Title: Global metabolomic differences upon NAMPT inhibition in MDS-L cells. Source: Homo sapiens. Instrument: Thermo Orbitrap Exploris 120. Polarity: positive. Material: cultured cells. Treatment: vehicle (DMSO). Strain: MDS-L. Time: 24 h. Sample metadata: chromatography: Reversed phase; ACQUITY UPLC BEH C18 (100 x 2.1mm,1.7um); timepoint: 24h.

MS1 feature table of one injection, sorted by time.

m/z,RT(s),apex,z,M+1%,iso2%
304.285,120,1.2e5,-,-,-
730.539,120,1.2e5,-,-,-
382.280,120,1.1e5,-,-,-
335.219,120,7.2e4,-,-,-
358.223,120,6.2e4,-,-,-
379.209,120,6.1e4,-,-,-
133.033,120,6.1e4,-,-,-
223.133,120,5.7e4,-,-,-
391.173,120,5.4e4,-,-,-
402.249,120,5.4e4,-,-,-
717.591,120,4.9e4,-,-,-
186.131,120,2.6e5,-,-,-
90.008,120,1.9e5,-,-,-
502.293,120,1.4e5,-,-,-
363.178,120,9.6e4,-,-,-
763.605,120,9.0e4,-,-,-
767.578,120,8.8e4,-,-,-
133.530,120,7.7e4,-,-,-
437.178,120,6.8e4,-,-,-
435.199,120,5.4e4,-,-,-
405.188,120,5.4e4,-,-,-
814.689,120,5.2e4,-,-,-
311.222,120,4.8e4,-,-,-
172.006,120,4.6e4,-,-,-
719.542,120,4.4e4,-,-,-
372.238,120,4.0e4,-,-,-
400.764,120,2.3e5,-,-,-
241.144,120,7.9e4,-,-,-
453.189,120,6.4e4,-,-,-
419.204,120,5.2e4,-,-,-
717.563,120,4.4e4,-,-,-
286.201,121,1.2e5,-,-,-
321.167,121,1.1e5,-,-,-
213.110,121,9.0e4,-,-,-
383.259,121,5.0e4,-,-,-
740.559,121,4.9e4,-,-,-
493.241,121,4.7e4,-,-,-
451.230,121,4.4e4,-,-,-
449.294,121,4.3e4,-,-,-
759.573,121,2.6e5,-,-,-
272.295,121,2.3e5,-,-,-
302.115,121,1.7e5,-,-,-
705.590,121,1.7e5,-,-,-
257.057,121,1.6e5,-,-,-
169.122,121,1.3e5,-,-,-
274.084,121,1.2e5,-,-,-
258.170,121,1.2e5,-,-,-
276.269,121,8.9e4,-,-,-
735.574,121,8.5e4,-,-,-
344.243,121,7.9e4,-,-,-
298.274,121,6.6e4,-,-,-
376.233,121,6.6e4,-,-,-
666.435,121,6.5e4,-,-,-
404.264,121,6.4e4,-,-,-
344.207,121,6.3e4,-,-,-
399.199,121,6.2e4,-,-,-
334.186,121,5.8e4,-,-,-
341.196,121,5.5e4,-,-,-
316.212,121,5.2e4,-,-,-
374.254,121,4.1e4,-,-,-
374.882,121,3.5e4,-,-,-
382.147,121,3.4e4,-,-,-
381.188,121,2.7e5,1,22,-
720.591,121,1.0e5,-,-,-
184.073,121,8.3e4,-,-,-
227.201,121,6.5e4,-,-,-
191.104,121,5.8e4,-,-,-
360.238,121,5.3e4,-,-,-
469.205,121,4.3e4,-,-,-
341.262,121,3.7e4,-,-,-
442.338,121,4.6e5,1,26,-
151.112,121,1.8e5,-,-,-
425.311,121,1.1e5,-,-,-
716.560,121,9.4e4,-,-,-
243.158,121,7.1e4,-,-,-
392.288,121,4.4e4,-,-,-
99.081,122,4.6e5,-,-,-
236.162,122,2.6e5,1,14,-
214.180,122,2.5e5,-,-,-
227.164,122,2.1e5,-,-,-
370.295,122,2.1e5,1,21,-
446.239,122,2.0e5,-,-,-
438.298,122,1.3e5,-,-,-
474.270,122,1.2e5,-,-,-
258.206,122,1.2e5,-,-,-
369.225,122,8.0e4,-,-,-
690.544,122,6.1e4,-,-,-
133.101,122,5.5e4,-,-,-
253.180,122,5.0e4,-,-,-
503.296,122,4.9e4,-,-,-
316.248,122,4.4e4,-,-,-
388.269,122,4.4e4,-,-,-
451.194,122,3.4e5,1,25,-
263.125,122,3.0e5,1,14,-
345.225,122,1.8e5,-,-,-
209.154,122,1.4e5,-,-,-
351.214,122,1.2e5,-,-,-
340.269,122,1.1e5,-,-,-
323.243,122,5.9e4,-,-,-
346.259,122,4.3e4,-,-,-
344.289,122,1.4e5,-,-,-
731.607,122,1.2e5,-,-,-
318.300,122,1.1e5,-,-,-
302.284,122,9.8e4,-,-,-
359.204,122,8.2e4,-,-,-
335.183,122,7.5e4,-,-,-
125.096,122,7.2e4,-,-,-
323.183,122,6.7e4,-,-,-
836.617,122,6.3e4,-,-,-
339.178,122,6.1e4,-,-,-
391.209,122,5.9e4,-,-,-
721.594,122,5.7e4,-,-,-
269.175,122,5.4e4,-,-,-
246.152,122,4.4e4,-,-,-
114.055,122,3.8e4,-,-,-
425.251,122,3.2e4,-,-,-
258.279,123,3.6e5,-,-,-
313.237,123,3.0e5,1,18,-
90.008,123,2.4e5,-,-,-
213.600,123,1.8e5,-,-,-
235.130,123,1.2e5,-,-,-
375.212,123,1.0e5,-,-,-
813.685,123,9.5e4,-,-,-
277.128,123,8.9e4,-,-,-
311.183,123,4.9e4,-,-,-
316.285,123,4.7e4,-,-,-
277.216,123,4.5e4,-,-,-
477.246,123,4.5e4,-,-,-
411.236,123,4.2e4,-,-,-
433.220,123,4.1e4,-,-,-
405.285,123,1.8e5,-,-,-
213.142,123,1.8e5,-,-,-
327.141,123,1.8e5,-,-,-
734.570,123,1.5e5,-,-,-
322.186,123,1.4e5,-,-,-
439.231,123,7.5e4,-,-,-
240.232,123,5.2e4,-,-,-
398.341,123,5.2e4,-,-,-
271.227,123,4.9e4,-,-,-
788.558,123,3.8e4,-,-,-
831.571,123,3.2e4,-,-,-
228.269,123,4.8e5,1,14,-
445.277,123,1.6e5,-,-,-
440.322,123,1.3e5,-,-,-
195.138,123,8.0e4,-,-,-
397.325,123,8.0e4,-,-,-
350.217,123,7.7e4,-,-,-
394.242,123,6.2e4,-,-,-
418.280,123,6.1e4,-,-,-
355.211,123,5.5e4,-,-,-
740.558,123,4.4e4,-,-,-
480.345,123,3.8e4,-,-,-
361.198,123,3.5e4,-,-,-
441.210,123,3.1e4,-,-,-
395.204,123,3.8e5,1,21,-
293.172,123,1.2e5,-,-,-
747.610,123,1.1e5,-,-,-
706.596,123,9.1e4,-,-,-
349.199,123,9.0e4,-,-,-
341.157,123,8.3e4,-,-,-
377.193,123,6.7e4,-,-,-
199.169,123,6.4e4,-,-,-
421.220,123,6.3e4,-,-,-
347.219,123,6.2e4,-,-,-
373.220,123,6.0e4,-,-,-
157.122,123,4.4e4,-,-,-
757.557,123,4.2e4,-,-,-
778.575,123,3.3e4,-,-,-
131.022,123,3.3e4,-,-,-
346.311,123,3.0e4,-,-,-
300.290,124,4.4e5,1,21,-
784.586,124,2.3e5,-,-,-
706.539,124,1.9e5,-,-,-
348.326,124,1.2e5,-,-,-
282.279,124,9.2e4,-,-,-
183.988,124,6.6e4,-,-,-
301.199,124,6.6e4,-,-,-
247.178,124,5.6e4,-,-,-
742.574,124,5.6e4,-,-,-
405.225,124,5.5e4,-,-,-
463.230,124,4.6e4,-,-,-
749.532,124,4.3e4,-,-,-
381.243,124,3.8e4,-,-,-
795.609,124,3.7e4,-,-,-
113.071,124,3.6e5,-,-,-
85.076,124,3.3e5,-,-,-
257.172,124,2.0e5,-,-,-
211.133,124,1.6e5,-,-,-
385.183,124,1.2e5,-,-,-
140.082,124,1.1e5,-,-,-
101.071,124,1.0e5,-,-,-
110.071,124,6.7e4,-,-,-
235.190,124,6.6e4,-,-,-
270.315,124,6.5e4,-,-,-
128.118,124,6.1e4,-,-,-
353.801,124,5.8e4,-,-,-
149.023,124,5.1e4,-,-,-
333.335,124,4.0e4,-,-,-
381.226,124,3.5e4,-,-,-
283.263,124,3.2e4,-,-,-
465.210,124,1.1e5,-,-,-
223.169,124,9.4e4,-,-,-
199.130,124,7.1e4,-,-,-
333.204,124,5.0e4,-,-,-
225.185,124,3.2e4,-,-,-
261.110,124,4.7e5,1,20,-
407.756,124,2.3e5,-,-,-
69.070,124,1.5e5,-,-,-
136.022,124,9.2e4,-,-,-
374.327,124,7.8e4,-,-,-
163.075,124,5.9e4,-,-,-
347.183,124,5.6e4,-,-,-
136.062,124,3.6e4,-,-,-
789.621,124,3.6e4,-,-,-
194.117,124,3.1e4,-,-,-
500.380,125,3.6e5,1,30,-
505.335,125,3.4e5,1,26,-
316.321,125,3.0e5,-,-,-
312.289,125,2.2e5,-,-,-
273.254,125,1.4e5,-,-,-
265.141,125,1.1e5,-,-,-
417.246,125,7.0e4,-,-,-
483.353,125,7.0e4,-,-,-
508.857,125,2.9e4,-,-,-
263.162,125,1.0e5,-,-,-
332.316,125,9.2e4,-,-,-
193.159,125,9.1e4,-,-,-
272.222,125,8.8e4,-,-,-
266.152,125,8.5e4,-,-,-
363.214,125,7.0e4,-,-,-
143.143,125,6.8e4,-,-,-
212.237,125,5.1e5,-,-,-
191.164,125,2.3e5,-,-,-
746.606,125,2.1e5,-,-,-
409.220,125,2.0e5,-,-,-
811.605,125,1.2e5,1,37,-
393.740,125,1.1e5,-,-,-
306.895,125,1.1e5,-,-,-
218.920,125,9.8e4,-,-,-
138.995,125,9.5e4,-,-,-
767.542,125,9.4e4,-,-,-
175.148,125,8.2e4,-,-,-
741.527,125,8.1e4,-,-,-
265.177,125,7.5e4,-,-,-
850.555,125,7.5e4,-,-,-
407.346,125,7.4e4,-,-,-
337.235,125,7.3e4,-,-,-
793.544,125,7.2e4,-,-,-
84.044,125,6.4e4,-,-,-
237.149,125,6.2e4,-,-,-
277.201,125,5.7e4,-,-,-
124.039,125,3.8e4,-,-,-
352.291,126,3.7e5,2,46,-
808.585,126,3.6e5,1,61,-
255.159,126,2.4e5,-,-,-
403.267,126,1.9e5,-,-,-
174.128,126,1.9e5,-,-,-
211.169,126,1.8e5,-,-,-
139.112,126,1.4e5,-,-,-
327.215,126,1.4e5,-,-,-
756.553,126,1.4e5,-,-,-
781.556,126,1.3e5,-,-,-
432.764,126,1.1e5,-,-,-
134.097,126,9.3e4,-,-,-
269.211,126,9.2e4,-,-,-
722.513,126,8.3e4,-,-,-
418.748,126,8.3e4,-,-,-
294.865,126,8.2e4,-,-,-
792.591,126,7.8e4,-,-,-
702.544,126,7.3e4,-,-,-
134.095,126,7.2e4,-,-,-
769.557,126,7.0e4,-,-,-
317.324,126,7.0e4,-,-,-
728.521,126,6.9e4,-,-,-
393.225,126,6.1e4,-,-,-
182.588,126,6.0e4,-,-,-
732.610,126,5.8e4,-,-,-
745.558,126,5.6e4,-,-,-
103.956,126,5.1e4,-,-,-
101.096,126,5.0e4,-,-,-
420.764,126,1.0e5,-,-,-
748.528,126,8.2e4,-,-,-
112.112,126,7.9e4,-,-,-
536.166,126,7.5e4,-,-,-
811.669,126,7.1e4,-,-,-
435.235,126,5.1e4,-,-,-
180.138,126,4.7e4,-,-,-
79.021,126,4.4e4,-,-,-
119.514,126,4.1e4,-,-,-
230.140,126,3.8e4,-,-,-
479.225,126,5.0e5,1,24,-
242.284,126,2.4e5,1,18,-
416.353,126,2.0e5,-,-,-
408.258,126,1.6e5,-,-,-
768.590,126,1.5e5,1,61,-
766.539,126,1.3e5,-,-,-
740.523,126,1.2e5,-,-,-
707.542,126,1.1e5,-,-,-
718.539,126,1.1e5,1,50,-
753.562,126,1.0e5,2,91,-
398.312,126,9.8e4,-,-,-
249.146,126,7.3e4,-,-,-
498.902,126,7.2e4,-,-,-
731.542,126,6.4e4,-,-,-
733.558,126,4.2e5,-,-,-
130.533,126,4.0e5,-,-,-
90.507,126,2.4e5,-,-,-
746.571,126,2.0e5,1,53,-
780.552,126,2.0e5,-,-,-
177.164,126,1.7e5,-,-,-
806.569,126,1.6e5,1,54,-
503.319,126,1.5e5,-,-,-
195.174,126,1.4e5,-,-,-
785.589,126,1.3e5,-,-,-
744.555,126,1.2e5,-,-,-
227.125,126,1.1e5,-,-,-
498.364,126,1.0e5,-,-,-
772.586,126,1.0e5,-,-,-
830.568,126,9.0e4,-,-,-
100.112,126,8.2e4,-,-,-
299.306,126,7.8e4,-,-,-
297.243,126,7.2e4,-,-,-
834.602,126,7.1e4,1,76,-
836.617,126,6.8e4,-,-,-
793.594,126,5.7e4,-,-,-
102.092,126,5.2e4,-,-,-
319.188,126,5.2e4,-,-,-
851.559,126,4.9e4,-,-,-
305.172,126,4.8e4,-,-,-
391.209,126,3.4e4,-,-,-
295.227,127,3.5e5,-,-,-
216.923,127,2.8e5,-,-,-
313.238,127,1.9e5,-,-,-
372.882,127,1.6e5,-,-,-
768.554,127,1.1e5,-,-,-
153.127,127,1.1e5,-,-,-
375.212,127,9.5e4,-,-,-
109.524,127,8.9e4,-,-,-
151.075,127,8.7e4,-,-,-
185.154,127,7.3e4,-,-,-
794.569,127,7.3e4,-,-,-
238.907,127,6.5e4,-,-,-
307.188,127,6.3e4,-,-,-
267.195,127,6.0e4,-,-,-
75.100,127,5.9e4,-,-,-
136.062,127,4.9e4,-,-,-
749.532,127,4.9e4,-,-,-
102.055,127,4.5e4,-,-,-
141.102,127,3.8e4,-,-,-
279.093,127,4.0e5,1,22,-
348.326,127,1.6e5,-,-,-
301.076,127,1.5e5,-,-,-
766.575,127,1.5e5,-,-,-
804.552,127,1.0e5,1,68,-
183.988,127,9.7e4,-,-,-
213.600,127,8.7e4,-,-,-
352.898,127,7.4e4,-,-,-
367.209,127,5.9e4,-,-,-
239.164,127,4.8e4,-,-,-
328.248,127,4.4e4,-,-,-
383.259,127,4.4e4,-,-,-
346.223,127,4.2e4,-,-,-
229.141,127,3.3e4,-,-,-
848.539,127,3.1e4,-,-,-
421.220,127,3.0e4,-,-,-
164.930,127,3.0e4,-,-,-
754.536,127,2.7e5,1,44,-
810.602,127,2.4e5,-,-,-
192.138,127,1.7e5,-,-,-
171.138,127,1.1e5,-,-,-
360.363,127,1.0e5,-,-,-
279.280,127,8.7e4,-,-,-
283.190,127,6.4e4,-,-,-
717.563,127,6.3e4,-,-,-
197.154,127,4.3e4,-,-,-
831.571,127,4.1e4,-,-,-
130.050,127,3.7e4,-,-,-
413.266,127,3.7e4,-,-,-
196.017,127,3.6e4,-,-,-
140.082,127,2.1e5,-,-,-
101.071,127,2.0e5,-,-,-
110.071,127,1.3e5,-,-,-
87.092,127,1.2e5,-,-,-
440.869,127,9.9e4,-,-,-
832.585,127,9.0e4,1,71,-
111.092,127,7.7e4,-,-,-
272.258,127,7.5e4,-,-,-
101.035,127,7.3e4,-,-,-
123.080,127,7.0e4,-,-,-
181.122,127,6.0e4,-,-,-
76.039,127,5.8e4,-,-,-
98.072,127,5.1e4,-,-,-
788.557,127,4.6e4,-,-,-
95.061,127,4.4e4,-,-,-
135.081,127,4.4e4,-,-,-
362.853,127,3.9e4,-,-,-
86.097,127,3.8e4,-,-,-
618.090,127,3.7e4,-,-,-
563.377,128,2.0e5,-,-,-
383.243,128,7.7e4,-,-,-
